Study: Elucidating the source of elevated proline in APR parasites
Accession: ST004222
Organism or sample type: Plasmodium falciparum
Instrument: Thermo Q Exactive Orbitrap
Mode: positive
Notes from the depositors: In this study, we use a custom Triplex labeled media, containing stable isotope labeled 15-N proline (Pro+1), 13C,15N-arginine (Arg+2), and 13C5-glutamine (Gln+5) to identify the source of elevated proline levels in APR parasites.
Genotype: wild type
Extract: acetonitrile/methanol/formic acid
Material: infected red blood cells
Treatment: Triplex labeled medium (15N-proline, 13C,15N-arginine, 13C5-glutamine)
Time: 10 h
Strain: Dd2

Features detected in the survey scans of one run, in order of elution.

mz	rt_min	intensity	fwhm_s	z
70.950	1.51	4.5e5	4	-
159.117	1.51	4.5e5	5	-
70.726	1.51	4.4e5	4	-
371.359	1.51	3.6e5	6	-
157.102	1.51	3.1e5	3	-
171.117	1.51	3.0e5	4	-
73.393	1.51	2.9e5	3	-
774.282	1.51	2.4e5	4	-
271.243	1.51	2.1e5	3	-
215.180	1.51	1.9e5	3	-
584.526	1.51	1.3e6	4	1
573.489	1.51	1.2e6	5	1
219.175	1.51	1.2e6	5	1
593.516	1.51	1.1e6	4	1
299.259	1.51	1.0e6	4	1
70.503	1.51	9.7e5	4	-
325.274	1.51	9.5e5	4	1
674.573	1.51	8.4e5	3	-
285.222	1.51	8.2e5	5	-
563.505	1.51	8.2e5	3	1
702.214	1.51	8.1e5	3	1
261.222	1.51	7.8e5	6	-
589.484	1.51	7.0e5	5	-
629.552	1.51	6.8e5	5	-
652.553	1.51	6.7e5	6	-
359.259	1.51	6.5e5	4	-
133.101	1.51	6.3e5	5	-
145.101	1.51	6.2e5	7	-
203.180	1.51	5.9e5	3	-
597.489	1.51	5.4e5	6	1
201.164	1.51	5.0e5	3	-
217.159	1.51	4.6e5	4	-
267.211	1.51	4.2e5	3	-
621.312	1.51	4.1e5	3	1
551.505	1.51	3.6e5	5	-
385.274	1.51	3.4e5	3	-
70.502	1.51	3.3e5	4	-
163.148	1.51	3.3e5	4	-
128.062	1.51	3.2e5	5	-
163.112	1.51	3.1e5	2	-
369.339	1.51	3.0e5	5	-
389.306	1.51	2.9e5	4	-
70.279	1.51	2.8e5	3	-
351.254	1.51	2.5e5	9	-
247.243	1.51	2.4e5	5	-
673.575	1.51	2.3e5	4	-
680.526	1.51	2.1e5	2	-
84.821	1.51	1.9e5	3	-
630.512	1.52	9.1e5	5	-
613.483	1.52	8.7e5	5	1
582.510	1.52	7.9e5	4	1
649.561	1.52	5.7e5	4	-
629.515	1.52	3.6e5	4	-
580.495	1.52	3.2e5	6	-
680.482	1.52	3.0e5	3	-
561.489	1.52	3.0e5	5	-
654.511	1.52	3.0e5	5	-
626.536	1.52	3.0e5	5	-
656.582	1.52	2.7e5	4	-
650.537	1.52	2.7e5	5	-
262.225	1.52	2.6e5	1	-
248.059	1.52	2.5e5	6	-
607.493	1.52	2.3e5	2	-
604.386	1.52	2.2e5	2	-
169.101	1.52	2.1e5	2	-
604.499	1.52	2.0e5	4	-
586.540	1.52	1.9e5	3	-
70.809	1.52	9.8e5	2	-
628.196	1.52	9.8e5	3	1
590.487	1.52	3.7e5	2	-
353.269	1.52	3.6e5	6	-
283.206	1.52	2.0e5	2	-
355.071	1.53	8.8e5	5	-
447.348	1.53	3.8e5	6	-
355.321	1.54	6.2e5	9	-
634.651	1.54	4.7e5	4	1
636.889	1.54	4.0e5	5	-
525.163	1.54	2.9e5	3	-
682.364	1.54	2.9e5	4	-
716.531	1.54	2.9e5	4	1
357.067	1.54	2.2e5	2	-
657.507	1.54	2.2e5	5	-
574.432	1.54	2.0e5	3	-
70.922	1.54	1.5e6	5	-
72.814	1.54	8.1e5	5	-
554.177	1.54	4.8e5	4	1
159.325	1.54	4.7e5	5	-
582.247	1.54	4.1e5	3	-
299.062	1.54	3.8e5	8	-
163.581	1.54	2.7e5	5	-
71.033	1.54	2.5e5	2	-
631.493	1.54	2.3e5	7	-
468.391	1.54	2.2e5	2	-
356.071	1.54	1.9e5	3	-
223.064	1.55	1.1e6	5	-
659.288	1.55	8.4e5	5	1
392.288	1.55	5.4e5	6	-
419.316	1.55	3.9e5	6	-
462.325	1.55	3.6e5	4	-
445.121	1.55	7.1e5	5	1
678.333	1.55	2.1e5	3	-
714.516	1.55	2.0e5	7	-
590.552	1.56	7.1e5	4	1
701.314	1.56	3.8e5	3	1
420.278	1.56	2.5e5	5	-
581.243	1.56	8.6e5	5	-
72.701	1.56	6.7e5	5	-
592.567	1.56	4.6e5	4	1
588.537	1.56	4.1e5	3	1
718.341	1.56	3.0e5	3	1
463.132	1.56	2.7e5	2	-
282.280	1.56	2.3e5	4	-
628.552	1.56	2.0e5	3	-
632.635	1.56	1.9e5	2	-
293.212	1.57	8.1e5	9	1
564.536	1.57	5.9e5	4	1
297.083	1.57	5.6e5	4	-
308.295	1.57	2.7e5	3	-
431.380	1.57	2.1e5	2	-
556.458	1.57	2.0e5	7	-
344.295	1.57	1.2e6	5	1
588.412	1.57	2.7e5	7	-
653.535	1.57	1.1e6	4	1
688.501	1.57	4.2e5	3	-
355.285	1.57	3.4e5	10	-
548.302	1.57	2.5e5	4	-
329.160	1.57	2.2e5	2	-
511.401	1.57	2.0e5	6	-
700.375	1.58	1.0e6	5	1
279.232	1.58	7.3e5	8	1
365.270	1.58	6.5e5	9	-
440.317	1.58	4.8e5	4	-
379.239	1.58	4.4e5	4	-
403.234	1.58	3.8e5	4	-
167.034	1.58	2.9e5	6	-
183.175	1.58	2.3e5	6	-
562.521	1.58	2.2e5	5	-
364.285	1.58	2.2e5	2	-
337.311	1.58	6.0e5	6	-
368.289	1.58	4.1e5	6	-
431.353	1.58	2.9e5	6	-
586.520	1.58	2.9e5	3	-
308.144	1.58	2.4e5	4	-
349.274	1.59	1.2e6	7	1
544.422	1.59	3.9e5	8	-
352.294	1.59	3.3e5	8	-
255.160	1.59	2.0e5	6	-
596.251	1.59	2.9e5	4	-
435.361	1.59	2.0e5	3	-
251.047	1.60	2.7e5	4	-
279.160	1.61	6.6e5	7	-
387.194	1.61	3.2e5	5	-
635.525	1.61	2.4e5	2	-
386.327	1.61	2.4e5	9	-
365.166	1.61	1.6e6	6	1
205.086	1.61	3.4e5	3	-
333.280	1.61	2.8e5	8	-
360.181	1.62	1.2e6	3	1
351.290	1.62	1.1e6	9	-
77.038	1.62	8.4e5	4	-
337.105	1.62	4.7e5	3	-
221.118	1.62	3.4e5	4	-
363.254	1.62	2.8e5	9	-
199.170	1.62	2.7e5	9	-
269.248	1.62	2.4e5	4	-
329.154	1.62	2.4e5	2	-
397.237	1.62	2.3e5	5	-
209.097	1.62	2.2e5	2	-
171.138	1.62	2.2e5	5	-
371.317	1.62	2.2e5	5	-
311.295	1.62	2.0e5	3	-
325.238	1.62	2.0e5	3	-
365.223	1.62	5.4e5	6	-
327.079	1.62	3.7e5	2	-
127.112	1.62	2.7e5	11	-
119.069	1.62	2.7e5	8	-
568.219	1.62	2.1e5	2	-
321.243	1.62	1.9e5	4	-
311.165	1.63	4.2e5	2	-
329.212	1.63	2.8e5	6	-
151.076	1.63	2.0e5	1	-
307.227	1.63	1.9e5	3	-
531.409	1.63	1.6e6	4	1
528.427	1.63	1.2e6	8	-
358.202	1.63	7.2e5	3	1
332.150	1.63	5.8e5	4	-
475.298	1.63	5.5e5	3	-
281.248	1.63	3.3e5	11	-
323.176	1.63	2.2e5	3	-
576.376	1.63	2.1e5	3	-
153.091	1.63	2.0e5	10	-
441.321	1.63	2.0e5	8	-
269.100	1.63	2.0e5	2	-
530.443	1.64	9.4e5	8	-
493.390	1.64	8.4e5	6	1
495.406	1.64	4.5e5	8	-
526.412	1.64	2.9e5	6	-
193.102	1.64	2.7e5	10	-
213.113	1.64	2.5e5	13	-
535.399	1.64	2.4e5	6	-
461.364	1.64	2.1e5	9	-
500.396	1.64	2.0e5	7	-
523.363	1.64	2.6e5	9	-
229.144	1.65	1.5e6	6	1
582.511	1.65	6.0e5	4	-
245.139	1.65	5.3e5	7	-
491.374	1.65	4.1e5	7	-
675.519	1.65	3.6e5	5	-
483.369	1.65	3.2e5	8	-
259.206	1.65	3.2e5	6	-
229.180	1.65	2.9e5	10	-
141.070	1.65	2.6e5	9	-
572.381	1.65	2.4e5	7	-
179.071	1.65	2.0e5	4	-
445.369	1.65	1.2e6	9	-
467.374	1.65	1.1e6	5	1
227.128	1.65	9.9e5	11	-
165.091	1.65	9.8e5	5	-
598.542	1.65	8.5e5	4	1
507.368	1.65	6.4e5	4	-
481.390	1.65	6.2e5	5	1
529.430	1.65	5.3e5	8	-
411.363	1.65	5.0e5	5	-
518.407	1.65	4.8e5	7	1
509.385	1.65	4.5e5	5	-
70.727	1.65	4.2e5	3	-
453.358	1.65	3.7e5	5	-
137.096	1.65	3.6e5	7	-
553.391	1.65	3.6e5	3	-
531.445	1.65	3.3e5	9	-
672.504	1.65	3.1e5	3	-
627.285	1.65	3.1e5	3	-
155.086	1.65	2.6e5	8	-
161.096	1.65	2.6e5	14	-
177.091	1.65	2.4e5	8	-
623.544	1.65	2.3e5	2	-
309.243	1.65	2.2e5	11	-
289.180	1.65	2.2e5	11	-
464.383	1.66	1.3e6	9	1
591.535	1.66	5.4e5	3	1
573.489	1.66	5.2e5	4	1
488.396	1.66	4.9e5	5	-
70.951	1.66	4.7e5	4	-
516.428	1.66	3.9e5	6	-
411.311	1.66	2.6e5	6	-
137.133	1.66	2.4e5	9	-
674.518	1.66	2.4e5	2	-
427.306	1.66	2.3e5	4	-
269.191	1.66	2.0e5	10	-
584.526	1.66	1.4e6	3	1
595.532	1.66	1.2e6	3	1
105.070	1.66	9.0e5	6	-
549.489	1.66	8.3e5	4	1
626.573	1.66	8.3e5	4	1
448.307	1.66	8.2e5	4	1
625.561	1.66	5.4e5	3	-
217.196	1.66	3.3e5	3	-
381.353	1.66	3.1e5	3	-
646.488	1.66	2.9e5	3	-
323.259	1.66	2.9e5	4	-
583.514	1.66	2.9e5	3	-
580.495	1.66	2.8e5	4	-
115.054	1.66	2.4e5	6	-
327.233	1.66	2.3e5	9	-
273.185	1.66	2.3e5	12	-
549.378	1.66	2.2e5	5	-
182.962	1.66	2.2e5	3	-
419.353	1.66	2.0e5	5	-
359.161	1.66	2.0e5	2	-
285.243	1.66	9.7e5	4	-
621.548	1.66	8.9e5	4	-
135.117	1.66	7.7e5	4	-
593.516	1.66	5.8e5	4	-
431.280	1.66	5.4e5	4	-
563.505	1.66	5.0e5	3	1
257.227	1.66	4.8e5	3	-
705.331	1.66	4.1e5	4	-
551.505	1.66	4.0e5	2	-
427.358	1.66	3.9e5	5	-
189.164	1.66	3.5e5	4	-
365.321	1.66	3.3e5	4	-
341.270	1.66	3.1e5	4	-
386.210	1.66	3.1e5	4	-
92.336	1.66	3.0e5	2	-
219.211	1.66	3.0e5	2	-
397.384	1.66	2.8e5	2	-
247.243	1.66	2.7e5	4	-
187.112	1.66	2.5e5	9	-
191.107	1.66	2.5e5	5	-
241.196	1.66	2.2e5	3	-
547.473	1.66	2.1e5	3	-
300.262	1.66	2.1e5	3	-
546.438	1.66	2.0e5	7	-
333.124	1.66	2.0e5	3	-
399.327	1.67	1.5e6	3	1
430.377	1.67	1.2e6	4	-
161.133	1.67	9.1e5	3	-
147.117	1.67	9.0e5	4	-
223.989	1.67	8.7e5	3	-
117.070	1.67	7.6e5	15	-
243.211	1.67	6.4e5	3	-
129.070	1.67	5.1e5	7	-
203.180	1.67	4.7e5	4	-
165.128	1.67	4.2e5	9	-
81.070	1.67	3.7e5	5	-
303.232	1.67	3.7e5	6	-
589.519	1.67	3.7e5	3	-
200.973	1.67	3.5e5	5	-
403.313	1.67	3.5e5	2	-
623.565	1.67	3.3e5	3	-
604.370	1.67	3.3e5	5	-
624.504	1.67	3.2e5	1	-
233.227	1.67	3.2e5	2	-
588.376	1.67	3.0e5	7	-
395.368	1.67	3.0e5	3	-
193.123	1.67	3.0e5	7	-
474.380	1.67	2.9e5	6	-
215.180	1.67	2.8e5	3	-
217.144	1.67	2.5e5	3	-
189.128	1.67	2.5e5	6	-
514.412	1.67	2.5e5	5	-
508.371	1.67	2.4e5	5	-
503.373	1.67	2.2e5	6	-
445.259	1.67	2.2e5	6	-
407.279	1.67	2.2e5	2	-
305.248	1.67	2.2e5	7	-
111.117	1.67	2.2e5	9	-
249.113	1.67	2.1e5	4	-
229.196	1.67	2.0e5	1	-
315.196	1.67	1.5e6	4	1
453.262	1.67	7.1e5	4	1
301.217	1.67	6.3e5	10	-
175.149	1.67	5.9e5	3	-
121.101	1.67	5.8e5	6	-
149.133	1.67	5.4e5	5	-
123.117	1.67	4.6e5	9	-
95.086	1.67	4.5e5	6	-
319.227	1.67	4.3e5	8	-
446.372	1.67	4.2e5	7	-
625.321	1.67	3.9e5	2	-
211.133	1.67	3.7e5	8	-
381.316	1.67	3.7e5	4	-
255.211	1.67	3.3e5	5	-
259.243	1.67	3.2e5	3	-
479.374	1.67	3.0e5	11	-
187.149	1.67	3.0e5	5	-
409.332	1.67	2.9e5	2	-
676.315	1.67	2.8e5	3	-
215.128	1.67	2.6e5	11	-
307.191	1.67	2.4e5	15	-
179.107	1.67	2.4e5	15	-
375.217	1.67	2.3e5	5	-
191.180	1.67	2.2e5	8	-
151.112	1.67	2.2e5	10	-
307.109	1.67	2.2e5	2	-
359.259	1.67	2.1e5	3	-
397.347	1.67	2.1e5	4	-
355.249	1.67	2.0e5	3	-
567.500	1.67	2.0e5	3	-
193.050	1.68	9.7e5	3	-
173.133	1.68	5.2e5	5	-
267.196	1.68	4.6e5	7	-
439.343	1.68	3.5e5	5	-
455.374	1.68	3.0e5	3	-
381.265	1.68	2.6e5	8	-
425.327	1.68	2.5e5	6	-
533.383	1.68	2.3e5	6	-
321.243	1.68	2.0e5	5	-
257.191	1.68	2.0e5	5	-
620.366	1.68	6.4e5	3	1
203.092	1.68	4.5e5	5	-
387.327	1.68	4.4e5	2	-
671.360	1.68	4.1e5	3	1
289.134	1.68	3.8e5	3	-
331.191	1.68	3.3e5	7	-
441.374	1.68	3.2e5	3	-
271.206	1.68	2.8e5	8	-
335.222	1.68	2.7e5	5	-
251.128	1.68	2.1e5	4	-
311.222	1.68	2.1e5	12	-
304.176	1.68	2.0e5	4	-
462.203	1.69	1.3e6	4	1
309.207	1.69	3.7e5	8	-
277.129	1.69	3.7e5	5	-
275.201	1.69	3.4e5	9	-
283.191	1.69	2.7e5	8	-
383.244	1.69	2.6e5	6	-
177.128	1.69	2.2e5	5	-
273.222	1.69	2.2e5	8	-
255.160	1.69	2.2e5	8	-
494.230	1.69	1.9e5	3	-
606.350	1.69	3.0e5	2	-
413.231	1.69	2.5e5	5	-
289.217	1.69	2.1e5	9	-
437.327	1.69	2.0e5	3	-
317.212	1.70	1.2e6	5	1
417.337	1.70	8.6e5	3	1
113.060	1.70	5.6e5	6	-
313.238	1.70	4.2e5	9	-
157.050	1.70	3.7e5	4	-
